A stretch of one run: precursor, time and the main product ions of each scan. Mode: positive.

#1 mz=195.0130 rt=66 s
mz | 135.0449 | 107.0478 | 154.0765 | 136.0472 | 97.0661 | 169.0163 | 100.9411 | 130.0108 | 79.0477 | 172.9496 | 111.9817 | 137.0464 | 134.9026 | 144.0263 | 137.9504 | 89.9685 | 131.0361 | 156.9741 | 171.0045 | 144.9586 | 126.9552 | 149.9424
Height | 100 | 25 | 11 | 10 | 9 | 9 | 8 | 8 | 8 | 8 | 7 | 7 | 7 | 7 | 7 | 7 | 7 | 6 | 6 | 6 | 6 | 5

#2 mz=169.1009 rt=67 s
mz | 84.9594 | 138.9303 | 144.9562 | 78.0438 | 116.9663 | 151.0236 | 102.9685 | 85.0047
Height | 100 | 12 | 11 | 9 | 8 | 8 | 8 | 5

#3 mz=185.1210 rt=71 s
mz | 97.9683 | 113.9645 | 84.9588 | 118.9412 | 141.9591 | 116.9730 | 100.9318 | 159.9684 | 131.9747 | 142.9656 | 128.9422 | 128.9614 | 122.9706 | 101.9143 | 109.9894 | 98.9656 | 151.9737 | 97.0647 | 123.0468 | 130.9675 | 143.9962 | 128.0909
Height | 100 | 56 | 19 | 18 | 16 | 15 | 14 | 13 | 12 | 10 | 9 | 9 | 9 | 9 | 9 | 8 | 8 | 7 | 7 | 7 | 7 | 7

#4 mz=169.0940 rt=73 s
mz | 84.9599 | 128.9513 | 102.9715 | 96.9649 | 97.0068 | 113.9415 | 99.0422 | 152.0358 | 165.0481 | 116.9646 | 86.9634 | 125.9817
Height | 100 | 19 | 18 | 10 | 9 | 9 | 7 | 7 | 7 | 7 | 6 | 6

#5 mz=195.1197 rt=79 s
mz | 135.0441 | 107.0488 | 143.9835 | 165.9868 | 132.9626 | 158.9716 | 144.9563 | 170.9665 | 92.9030 | 154.0694 | 168.9385 | 117.9616 | 106.9744 | 110.0910 | 160.9843 | 182.9336 | 187.0269 | 132.9026 | 146.9747 | 101.9392
Height | 100 | 33 | 14 | 12 | 11 | 9 | 8 | 8 | 7 | 7 | 7 | 7 | 6 | 6 | 6 | 6 | 6 | 6 | 5 | 5

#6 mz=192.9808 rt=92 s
mz | 135.0443 | 149.0101 | 107.0506 | 154.9413 | 84.9616 | 145.0187 | 108.9869 | 149.9807 | 167.0045 | 125.0169 | 167.9705 | 136.0445 | 160.9324 | 178.0764 | 115.9275 | 145.1025 | 152.9616 | 160.9086
Height | 100 | 15 | 15 | 13 | 12 | 12 | 7 | 7 | 7 | 7 | 7 | 7 | 6 | 6 | 6 | 5 | 5 | 4

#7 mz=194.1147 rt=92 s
mz | 135.0439 | 107.0488 | 194.1166 | 84.9586 | 128.9632 | 92.8982 | 98.0622 | 146.9854 | 149.0130 | 130.9399 | 132.9594 | 100.9328 | 154.0717 | 131.0048 | 117.9671 | 138.9714 | 148.9908 | 130.0183 | 98.9779 | 168.9769 | 176.9362 | 152.9999
Height | 100 | 98 | 15 | 15 | 13 | 11 | 11 | 10 | 10 | 10 | 9 | 9 | 9 | 9 | 9 | 9 | 9 | 8 | 8 | 8 | 8 | 7

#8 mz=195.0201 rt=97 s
mz | 135.0445 | 107.0480 | 98.0605 | 82.9810 | 125.9423 | 155.9684 | 116.9635 | 112.9883 | 83.9410 | 100.0772 | 128.9076 | 137.0492 | 178.0134 | 104.9590 | 150.0122 | 121.0315 | 174.9731 | 191.9251 | 147.9237
Height | 100 | 32 | 23 | 19 | 14 | 13 | 10 | 9 | 8 | 8 | 8 | 8 | 7 | 7 | 7 | 7 | 6 | 6 | 5

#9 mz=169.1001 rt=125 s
mz | 84.9602 | 109.0657 | 125.0757 | 76.9320 | 121.0890 | 150.0660 | 88.9091 | 102.9704 | 81.9446 | 108.9500 | 119.0562
Height | 100 | 18 | 10 | 9 | 8 | 8 | 7 | 7 | 6 | 6 | 6

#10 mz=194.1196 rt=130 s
mz | 135.0439 | 107.0503 | 136.0442 | 90.9041 | 134.9738 | 82.9211 | 136.9516 | 148.0225 | 154.0709 | 168.9229 | 160.9068 | 100.9292 | 164.9830 | 178.0398 | 167.0258 | 167.1512
Height | 100 | 81 | 19 | 15 | 14 | 10 | 10 | 8 | 8 | 8 | 8 | 7 | 7 | 7 | 6 | 5

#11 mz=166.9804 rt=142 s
mz | 84.9596 | 102.9711 | 120.0773 | 81.0711 | 156.9908 | 130.9751 | 109.0749 | 122.0833 | 124.0749 | 132.9706 | 149.0737 | 124.0154 | 128.0690 | 148.0770 | 84.0423
Height | 100 | 22 | 12 | 10 | 10 | 7 | 7 | 7 | 6 | 6 | 6 | 6 | 6 | 6 | 5

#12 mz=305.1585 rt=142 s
mz | 305.1553 | 120.9993 | 164.9915 | 233.9148 | 251.9114 | 224.9348 | 303.1388 | 133.1007 | 255.1048 | 84.9620 | 234.9388 | 174.0575 | 194.9053 | 199.0314 | 194.0981 | 211.0059 | 298.9171 | 221.0505 | 269.9962 | 222.9071 | 261.0643 | 285.0320
Height | 100 | 12 | 11 | 11 | 11 | 10 | 9 | 9 | 9 | 8 | 8 | 8 | 8 | 8 | 8 | 8 | 8 | 7 | 7 | 6 | 6 | 6

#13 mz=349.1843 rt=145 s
mz | 349.1801 | 242.8525 | 102.0519 | 250.9893 | 266.8869 | 129.1044 | 265.9333 | 162.9193 | 256.0617 | 188.9153 | 223.0152 | 107.0480 | 158.9305 | 89.0409 | 238.9745 | 286.9431 | 227.0131 | 309.1374 | 102.9681 | 261.0623 | 84.9594 | 208.9965
Height | 100 | 16 | 15 | 15 | 15 | 14 | 14 | 14 | 13 | 13 | 13 | 13 | 12 | 12 | 12 | 12 | 11 | 11 | 11 | 11 | 10 | 10

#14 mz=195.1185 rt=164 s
mz | 135.0443 | 107.0479 | 84.9594 | 156.9696 | 188.9282 | 168.0545 | 171.0147 | 176.9599 | 91.0584 | 170.9624 | 133.0657 | 102.9492 | 169.1371 | 163.0058 | 148.1117 | 149.1058 | 109.9567 | 141.0401 | 135.1452 | 178.9997 | 108.0514 | 76.9293
Height | 100 | 46 | 15 | 13 | 13 | 11 | 10 | 10 | 10 | 10 | 10 | 9 | 8 | 8 | 7 | 6 | 5 | 5 | 5 | 5 | 4 | 4

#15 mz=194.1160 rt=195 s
mz | 135.0440 | 107.0488 | 136.0522 | 108.0544 | 135.0956 | 180.9859 | 167.0516 | 83.9287 | 81.0622 | 112.9934 | 190.0364 | 194.1130 | 124.1123 | 151.1214 | 115.9545 | 162.9210 | 130.0808
Height | 100 | 60 | 19 | 17 | 9 | 9 | 8 | 8 | 7 | 7 | 7 | 7 | 7 | 6 | 6 | 5 | 5

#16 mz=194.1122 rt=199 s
mz | 135.0439 | 107.0482 | 84.9601 | 154.9687 | 181.1690 | 106.0701 | 136.9292 | 141.9770 | 134.9266 | 129.0193 | 101.9496 | 135.0181 | 152.9516 | 81.0268 | 162.9189 | 178.0748 | 186.9271 | 105.0705 | 114.9269 | 90.8993 | 98.9856
Height | 100 | 83 | 11 | 8 | 6 | 6 | 6 | 6 | 6 | 6 | 5 | 5 | 5 | 5 | 5 | 5 | 5 | 5 | 5 | 4 | 4

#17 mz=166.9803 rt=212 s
mz | 84.9603 | 149.0114 | 79.0539 | 126.9930 | 93.0359 | 131.0406 | 131.0003 | 103.0553 | 140.9574 | 142.1255 | 139.1254 | 116.0307 | 150.0644 | 120.9979 | 149.9603 | 88.9659 | 102.9705 | 80.0521 | 106.9645 | 107.0987
Height | 100 | 14 | 13 | 9 | 9 | 8 | 8 | 7 | 7 | 7 | 7 | 7 | 7 | 6 | 6 | 6 | 5 | 4 | 4 | 4

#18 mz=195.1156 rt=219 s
mz | 135.0436 | 107.0493 | 136.0499 | 195.1179 | 142.0078 | 158.0305 | 84.9396 | 168.9503 | 121.0419 | 140.0278 | 175.0874 | 98.9843
Height | 100 | 86 | 16 | 10 | 9 | 9 | 9 | 7 | 6 | 6 | 5 | 5

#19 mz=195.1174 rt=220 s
mz | 135.0442 | 107.0486 | 136.0475 | 195.1147 | 100.0778 | 100.9610 | 107.0066 | 98.0578 | 84.9590 | 168.9023 | 154.0724 | 137.0196 | 125.0680 | 132.9238 | 128.0176 | 138.1084 | 169.9480 | 174.9062 | 185.0656 | 127.0062
Height | 100 | 30 | 13 | 11 | 9 | 8 | 8 | 7 | 7 | 7 | 7 | 6 | 5 | 5 | 5 | 5 | 5 | 5 | 4 | 4

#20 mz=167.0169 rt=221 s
mz | 84.9595 | 120.0795 | 109.0753 | 165.1070 | 85.9629 | 91.0573 | 112.9914 | 143.9977 | 100.0244 | 103.0562 | 119.9462 | 146.0687 | 77.0365 | 80.9452 | 83.9386
Height | 100 | 18 | 15 | 10 | 9 | 7 | 7 | 7 | 7 | 7 | 6 | 6 | 5 | 5 | 5

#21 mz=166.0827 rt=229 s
mz | 84.9598 | 103.0539 | 102.9695 | 109.0634 | 108.9982 | 118.0617 | 124.0873 | 81.9607 | 120.0797 | 131.0334 | 107.0484 | 110.0703 | 132.9758 | 120.9816 | 122.0838 | 164.0914 | 125.0812
Height | 100 | 20 | 13 | 11 | 10 | 7 | 7 | 6 | 6 | 6 | 6 | 5 | 5 | 5 | 5 | 5 | 4

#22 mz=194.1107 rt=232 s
mz | 135.0437 | 107.0481 | 104.0066 | 131.0027 | 167.0116 | 107.0126 | 152.0643 | 108.9586 | 108.0509 | 136.0777 | 158.0133
Height | 100 | 36 | 6 | 6 | 5 | 5 | 5 | 5 | 4 | 4 | 4

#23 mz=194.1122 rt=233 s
mz | 135.0462 | 107.0483 | 130.9982 | 142.9819 | 98.9756 | 129.9580 | 79.0552 | 163.9983 | 140.1064 | 109.9238 | 136.0486 | 117.0157 | 118.9206 | 143.9457 | 194.1136 | 103.0558 | 117.9585 | 135.0944 | 146.9589 | 164.8923 | 173.0469 | 192.1029
Height | 100 | 42 | 18 | 12 | 11 | 10 | 9 | 9 | 9 | 8 | 8 | 8 | 8 | 8 | 8 | 8 | 8 | 7 | 7 | 7 | 7 | 7

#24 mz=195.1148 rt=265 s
mz | 135.0446 | 107.0490 | 98.0597 | 98.9805 | 141.9568 | 148.1102 | 151.0780 | 136.0453 | 137.0404 | 115.9601 | 181.0018 | 159.9897 | 115.0530 | 160.0188 | 97.9890 | 108.0507 | 123.0255 | 122.9473
Height | 100 | 42 | 15 | 14 | 11 | 11 | 11 | 10 | 10 | 10 | 9 | 9 | 9 | 8 | 8 | 7 | 7 | 4

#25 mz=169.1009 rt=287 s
mz | 84.9594 | 102.9692 | 116.9839 | 83.0477 | 103.0572 | 117.9602 | 160.0282 | 126.9695 | 104.0610 | 147.0305 | 127.0485 | 125.9855 | 127.0179 | 88.9804
Height | 100 | 13 | 10 | 10 | 8 | 8 | 8 | 8 | 7 | 7 | 7 | 6 | 6 | 5

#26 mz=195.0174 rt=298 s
mz | 135.0449 | 107.0488 | 136.0472 | 168.0488 | 154.0816 | 101.9479 | 137.0499 | 111.0406 | 134.9402 | 181.0281 | 188.9204 | 108.0484
Height | 100 | 63 | 11 | 10 | 8 | 7 | 6 | 6 | 6 | 6 | 6 | 5

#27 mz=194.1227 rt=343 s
mz | 135.0437 | 107.0484 | 108.0544 | 194.1190 | 98.9744 | 121.0276 | 136.9263 | 154.0735 | 109.0846 | 135.0042
Height | 100 | 39 | 12 | 9 | 7 | 7 | 7 | 7 | 5 | 5

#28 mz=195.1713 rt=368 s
mz | 135.0456 | 107.0480 | 136.0480 | 169.1303 | 82.0354 | 139.1091 | 144.0557 | 170.0645 | 132.9613 | 153.0436 | 94.0634
Height | 100 | 53 | 12 | 10 | 9 | 8 | 8 | 8 | 7 | 7 | 7

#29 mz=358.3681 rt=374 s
mz | 358.3716 | 90.9764 | 193.9985 | 103.0184 | 106.0839 | 79.0008 | 88.0747 | 97.0452 | 117.0357 | 105.0164 | 108.0874 | 78.9859 | 119.0547 | 95.0138 | 175.1049 | 181.0886 | 340.3674 | 97.9920 | 231.1732 | 153.0731 | 289.1742 | 213.1605
Height | 100 | 24 | 18 | 17 | 14 | 12 | 11 | 11 | 11 | 11 | 11 | 11 | 11 | 10 | 10 | 10 | 9 | 9 | 9 | 9 | 9 | 9

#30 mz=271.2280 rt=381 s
mz | 186.2255 | 153.0547 | 111.0792 | 165.1553 | 100.1108 | 88.0780 | 226.1347 | 83.0838 | 91.0520 | 121.0999
Height | 100 | 43 | 38 | 37 | 35 | 31 | 28 | 27 | 26 | 26

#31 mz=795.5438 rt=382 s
mz | 795.5475 | 158.9625 | 242.9342 | 390.8941 | 730.0265 | 226.9469 | 738.0107 | 451.2260 | 563.1385 | 307.2090 | 371.2737 | 453.2124 | 551.1823 | 236.9194 | 405.0244 | 317.8976 | 654.1926 | 735.2917 | 396.1557 | 750.8293 | 231.1769 | 551.1334
Height | 100 | 26 | 19 | 12 | 11 | 11 | 11 | 10 | 10 | 10 | 10 | 9 | 9 | 9 | 9 | 9 | 9 | 9 | 8 | 8 | 8 | 8

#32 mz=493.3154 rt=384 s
mz | 493.3129 | 128.9542 | 332.8813 | 141.0875 | 161.0199 | 289.9100 | 132.9868 | 142.0599 | 357.1921 | 181.0775 | 216.9410 | 308.9099 | 141.0518 | 163.0416 | 439.8666
Height | 100 | 12 | 6 | 5 | 5 | 5 | 5 | 5 | 5 | 4 | 4 | 4 | 3 | 3 | 3

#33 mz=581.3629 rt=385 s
mz | 581.3693 | 232.0981 | 158.9616 | 447.1048 | 331.2247 | 438.1983 | 323.1495 | 303.1873 | 223.9185 | 444.9712 | 391.2152 | 489.2132 | 538.2801 | 195.0966 | 252.8660
Height | 100 | 10 | 10 | 10 | 10 | 8 | 8 | 8 | 7 | 7 | 6 | 6 | 6 | 5 | 5

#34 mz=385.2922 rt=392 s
mz | 385.2935 | 225.0437 | 207.0338 | 299.0609 | 281.0514 | 223.0611 | 184.8870 | 283.0332 | 265.0193 | 95.0844 | 91.0533 | 383.2789 | 227.0178 | 197.0853 | 327.2536 | 200.0785 | 300.0615 | 328.1890
Height | 100 | 87 | 46 | 40 | 35 | 29 | 21 | 16 | 8 | 8 | 8 | 8 | 7 | 7 | 6 | 5 | 4 | 4

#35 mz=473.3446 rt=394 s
mz | 473.3380 | 200.9506 | 104.9954 | 312.3369 | 420.9880 | 336.9166 | 283.2687 | 90.9738
Height | 100 | 40 | 11 | 11 | 8 | 6 | 6 | 5

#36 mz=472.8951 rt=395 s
mz | 200.9512 | 201.9545 | 226.9485 | 246.0464 | 201.1699 | 405.1940 | 471.1893 | 217.9725 | 338.9699 | 184.8917 | 289.2159 | 384.2222 | 470.4646 | 213.2373 | 235.0941 | 266.8506 | 336.3603 | 289.1099 | 421.0534 | 99.0427 | 253.8712 | 316.1540
Height | 100 | 21 | 19 | 18 | 17 | 13 | 12 | 12 | 12 | 11 | 11 | 11 | 11 | 10 | 10 | 10 | 10 | 9 | 8 | 8 | 7 | 7

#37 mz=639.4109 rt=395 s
mz | 639.4084 | 200.9568 | 385.7786 | 369.7982 | 158.9684 | 607.3777 | 301.8447 | 311.1280 | 597.0016 | 514.8978 | 572.8426 | 574.1857 | 301.1660 | 452.1599 | 284.8131 | 496.1291 | 602.9908 | 200.0972 | 365.8717 | 549.3303 | 111.0781 | 226.9498
Height | 100 | 44 | 15 | 14 | 12 | 11 | 10 | 9 | 9 | 9 | 9 | 9 | 8 | 8 | 8 | 8 | 8 | 8 | 8 | 8 | 7 | 7

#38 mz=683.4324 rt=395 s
mz | 683.4351 | 174.9785 | 264.8930 | 614.9626 | 294.8651 | 284.8410 | 665.3611 | 343.1896 | 525.0320 | 264.9320 | 522.7632 | 349.8078 | 625.3932 | 341.2100 | 407.1611 | 472.2638 | 345.2308 | 362.8516 | 413.8073 | 415.1178 | 342.7730 | 598.3232
Height | 100 | 16 | 14 | 12 | 11 | 10 | 9 | 9 | 9 | 8 | 8 | 8 | 8 | 7 | 7 | 7 | 7 | 7 | 6 | 6 | 6 | 6

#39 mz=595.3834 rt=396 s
mz | 595.3807 | 184.8867 | 90.9802 | 254.8732 | 312.3231 | 374.9241 | 568.0782 | 165.8373 | 165.9952 | 537.2972 | 266.9839 | 252.8728 | 321.2240 | 320.8528 | 529.0167 | 531.3506 | 200.9512 | 468.9898 | 190.9222 | 341.1569 | 458.8344 | 458.2387
Height | 100 | 20 | 10 | 8 | 8 | 8 | 8 | 7 | 7 | 7 | 7 | 6 | 6 | 6 | 5 | 5 | 5 | 5 | 5 | 5 | 5 | 5

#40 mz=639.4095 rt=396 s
mz | 639.4120 | 128.9532 | 200.9522 | 345.2457 | 226.9557 | 601.2097 | 90.9745 | 330.1101 | 398.1696 | 563.2532 | 284.9908 | 637.3938 | 342.8522 | 303.1541 | 300.9005 | 340.8463 | 327.0540 | 158.9606 | 238.9617 | 330.8832 | 636.4503 | 301.1723
Height | 100 | 13 | 11 | 9 | 9 | 8 | 8 | 8 | 7 | 7 | 7 | 7 | 6 | 6 | 6 | 6 | 6 | 5 | 5 | 5 | 5 | 5

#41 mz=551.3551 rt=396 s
mz | 551.3582 | 226.9498 | 300.2075 | 190.9284 | 345.2314 | 534.1631 | 435.2749 | 111.0378 | 128.9913 | 311.1352 | 347.7800 | 505.3794 | 529.4939 | 210.0491 | 414.9648
Height | 100 | 13 | 11 | 9 | 9 | 9 | 7 | 7 | 7 | 7 | 7 | 7 | 6 | 5 | 4

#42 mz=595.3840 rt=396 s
mz | 595.3837 | 592.4292 | 252.8749 | 279.1573 | 185.8958 | 449.1921 | 488.8919 | 174.9554 | 315.1942 | 388.8412 | 307.2544 | 284.8538 | 248.0955 | 370.9588 | 443.2465 | 320.8789 | 579.1904 | 475.3078 | 377.2495 | 263.1996 | 183.0654 | 592.5825
Height | 100 | 13 | 13 | 9 | 9 | 8 | 8 | 8 | 7 | 7 | 7 | 6 | 6 | 6 | 6 | 6 | 5 | 5 | 5 | 4 | 4 | 4

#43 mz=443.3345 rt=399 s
mz | 443.3358 | 184.8912 | 395.2297 | 377.0853 | 128.9544 | 329.1930 | 385.1988 | 243.9453 | 247.1300 | 226.9508
Height | 100 | 11 | 7 | 6 | 5 | 4 | 4 | 4 | 3 | 3

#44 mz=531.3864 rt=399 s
mz | 531.3874 | 441.2319 | 256.2763 | 486.3703 | 277.1423 | 120.9812 | 287.1932 | 283.2598 | 311.3008 | 461.2248 | 513.2592 | 175.1322 | 182.8985 | 241.9160 | 90.9782 | 263.8609 | 473.3463 | 529.2524 | 311.2565 | 517.3940 | 529.3617 | 312.2965
Height | 100 | 10 | 8 | 7 | 6 | 5 | 5 | 5 | 5 | 5 | 4 | 4 | 4 | 4 | 4 | 4 | 4 | 4 | 4 | 3 | 3 | 3

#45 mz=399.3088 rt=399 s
mz | 399.3095 | 311.3090 | 128.9529 | 397.2816 | 397.1885 | 311.2889 | 292.2686 | 161.1413 | 343.2199 | 355.2219 | 313.1243 | 331.2290 | 114.0546 | 330.2149 | 246.1263
Height | 100 | 11 | 11 | 11 | 8 | 6 | 6 | 6 | 6 | 6 | 5 | 5 | 5 | 4 | 4

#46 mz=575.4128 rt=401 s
mz | 575.4126 | 306.8705 | 517.3638 | 189.9023 | 293.1326 | 540.3170 | 262.8535 | 321.1535 | 438.3109 | 81.0332 | 397.1281 | 200.9532 | 221.0361 | 311.2108 | 292.1595 | 305.9884 | 184.8864 | 557.2916 | 320.8638 | 565.1989
Height | 100 | 4 | 4 | 3 | 3 | 3 | 3 | 3 | 3 | 3 | 3 | 3 | 3 | 3 | 3 | 3 | 2 | 2 | 2 | 2

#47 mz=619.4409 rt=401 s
mz | 619.4384 | 540.0048 | 475.9918 | 331.9518 | 413.9773 | 274.9375 | 289.9460 | 617.4042 | 204.9819 | 458.8513 | 229.9247 | 558.0243 | 595.3230 | 603.4371 | 269.9355 | 201.9609 | 330.9647 | 351.9101 | 90.9736 | 250.8765 | 455.9923 | 206.9651
Height | 100 | 76 | 30 | 22 | 21 | 16 | 10 | 10 | 9 | 8 | 8 | 8 | 8 | 8 | 7 | 7 | 7 | 7 | 7 | 6 | 6 | 6

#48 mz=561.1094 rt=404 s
mz | 559.5189 | 149.0725 | 252.8799 | 558.5005 | 525.4765 | 467.2387 | 449.2769 | 501.1362 | 244.8506 | 223.1492 | 478.1586 | 256.2690 | 174.0497 | 397.1913 | 387.0738 | 559.3721 | 291.0374 | 305.1410 | 446.0098 | 559.1248 | 90.9750 | 184.8853
Height | 100 | 52 | 52 | 49 | 44 | 42 | 39 | 39 | 37 | 36 | 36 | 35 | 33 | 33 | 32 | 32 | 31 | 31 | 31 | 31 | 30 | 30

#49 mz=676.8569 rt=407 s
mz | 200.9523 | 336.9279 | 158.9635 | 401.1497 | 672.2249 | 293.9258 | 185.0885 | 338.9273 | 323.0607 | 426.8199 | 388.8378 | 267.9564 | 474.2711 | 279.1358 | 378.2230 | 661.4529 | 224.8834 | 267.1132 | 337.9279 | 598.1083 | 614.3950 | 449.2444
Height | 100 | 35 | 11 | 7 | 7 | 7 | 6 | 6 | 6 | 6 | 6 | 6 | 6 | 5 | 5 | 5 | 5 | 5 | 5 | 5 | 5 | 5

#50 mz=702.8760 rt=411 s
mz | 226.9521 | 158.9612 | 362.9196 | 665.4194 | 288.0666 | 479.1883 | 447.3731 | 184.8875 | 216.9283 | 397.2903 | 498.8262 | 430.9079 | 481.7817
Height | 100 | 21 | 15 | 6 | 5 | 5 | 5 | 5 | 4 | 4 | 4 | 4 | 4

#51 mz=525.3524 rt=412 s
mz | 525.3483 | 252.8785 | 283.2652 | 455.2223 | 522.5974 | 219.0305 | 158.9687 | 227.2049 | 257.2718 | 346.7834 | 465.1130 | 505.2042 | 80.9492 | 486.3819 | 523.2376 | 256.9624 | 184.8626 | 457.2196 | 464.4238 | 488.2388 | 354.8638 | 320.8658
Height | 100 | 13 | 11 | 9 | 9 | 8 | 6 | 6 | 5 | 5 | 5 | 5 | 5 | 5 | 5 | 5 | 5 | 5 | 5 | 5 | 5 | 5

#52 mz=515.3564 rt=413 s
mz | 515.3578 | 256.2625 | 513.5098 | 283.2636 | 228.2291 | 512.4986 | 284.2632 | 88.0761 | 90.9758 | 256.2317 | 101.0612 | 247.0940 | 274.2800 | 223.0873 | 226.9518 | 203.0340 | 102.0904 | 197.1070 | 312.3047 | 331.1798 | 175.9368 | 102.9724
Height | 100 | 89 | 74 | 61 | 35 | 35 | 31 | 23 | 23 | 20 | 17 | 16 | 16 | 15 | 14 | 13 | 13 | 13 | 12 | 12 | 12 | 11

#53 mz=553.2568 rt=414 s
mz | 553.2571 | 550.6265 | 551.6385 | 301.1093 | 419.1898 | 145.1039 | 211.0827 | 216.9185 | 286.3115 | 365.1001 | 242.8518 | 375.1741 | 546.3407 | 420.1938 | 377.2616 | 352.9635 | 416.9844 | 550.3064 | 514.3906 | 238.9314 | 158.9677 | 181.0504
Height | 100 | 21 | 15 | 7 | 6 | 5 | 5 | 5 | 5 | 4 | 4 | 4 | 4 | 4 | 4 | 4 | 4 | 3 | 3 | 3 | 3 | 3

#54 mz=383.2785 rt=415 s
mz | 383.2750 | 265.1429 | 272.0748 | 80.9462 | 341.1428 | 224.8819 | 255.1586 | 313.1243 | 338.3030 | 209.0787 | 295.1609 | 79.0523 | 316.0170 | 122.9828
Height | 100 | 12 | 11 | 9 | 9 | 8 | 7 | 7 | 7 | 6 | 6 | 6 | 6 | 5

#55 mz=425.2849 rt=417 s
mz | 425.2790 | 301.1456 | 315.1255 | 195.0977 | 184.8873 | 357.7220 | 83.0600 | 187.0408 | 269.0958 | 377.2264 | 167.1037 | 288.0558 | 90.9758 | 307.1441 | 180.8943 | 226.9582 | 282.2785 | 391.2281 | 377.2582 | 301.1003 | 237.1040 | 301.9419
Height | 100 | 61 | 56 | 45 | 41 | 30 | 27 | 27 | 27 | 26 | 24 | 24 | 23 | 21 | 19 | 18 | 17 | 17 | 15 | 15 | 13 | 13

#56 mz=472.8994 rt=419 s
mz | 200.9521 | 471.3286 | 331.2162 | 438.2432 | 430.2915 | 201.0807 | 387.1761 | 158.9559 | 471.2714 | 198.9823 | 201.1659 | 246.9858 | 368.2175 | 353.2767 | 441.2690 | 249.1037 | 405.2104 | 81.0685 | 471.2143
Height | 100 | 39 | 9 | 8 | 7 | 7 | 7 | 7 | 7 | 6 | 6 | 6 | 6 | 6 | 6 | 6 | 5 | 5 | 4

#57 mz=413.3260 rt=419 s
mz | 413.3256 | 119.0850 | 367.1769 | 397.2054 | 343.2182 | 105.0717 | 82.9430 | 371.1685
Height | 100 | 8 | 8 | 7 | 7 | 6 | 5 | 5

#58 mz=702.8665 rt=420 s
mz | 226.9514 | 158.9644 | 362.9281 | 90.9768 | 519.0463 | 259.2843
Height | 100 | 24 | 11 | 9 | 5 | 4

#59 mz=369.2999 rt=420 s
mz | 369.2964 | 184.8857 | 235.1348 | 330.1572 | 232.9581 | 367.2793 | 280.1010 | 324.3304 | 367.1887 | 182.0480 | 329.2296 | 137.0210
Height | 100 | 15 | 11 | 10 | 9 | 8 | 7 | 7 | 7 | 6 | 6 | 5

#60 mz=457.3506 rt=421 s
mz | 457.3517 | 184.8883 | 455.2735 | 437.2590 | 83.0627 | 455.3326 | 189.0141 | 200.1989 | 120.9875 | 286.9590 | 454.0161 | 228.2305 | 436.3466 | 437.2248 | 436.2332
Height | 100 | 12 | 7 | 4 | 4 | 3 | 3 | 3 | 3 | 3 | 3 | 2 | 2 | 2 | 2

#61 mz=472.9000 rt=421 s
mz | 200.9549 | 471.3322 | 90.9782 | 201.9559 | 413.0570 | 224.8824 | 330.2429 | 158.9678 | 405.3292 | 413.2366
Height | 100 | 39 | 16 | 11 | 9 | 9 | 9 | 8 | 8 | 7

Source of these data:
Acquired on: maXis
Study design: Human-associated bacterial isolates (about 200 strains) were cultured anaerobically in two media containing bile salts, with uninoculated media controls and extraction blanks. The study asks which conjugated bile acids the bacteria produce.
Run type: blank
Method: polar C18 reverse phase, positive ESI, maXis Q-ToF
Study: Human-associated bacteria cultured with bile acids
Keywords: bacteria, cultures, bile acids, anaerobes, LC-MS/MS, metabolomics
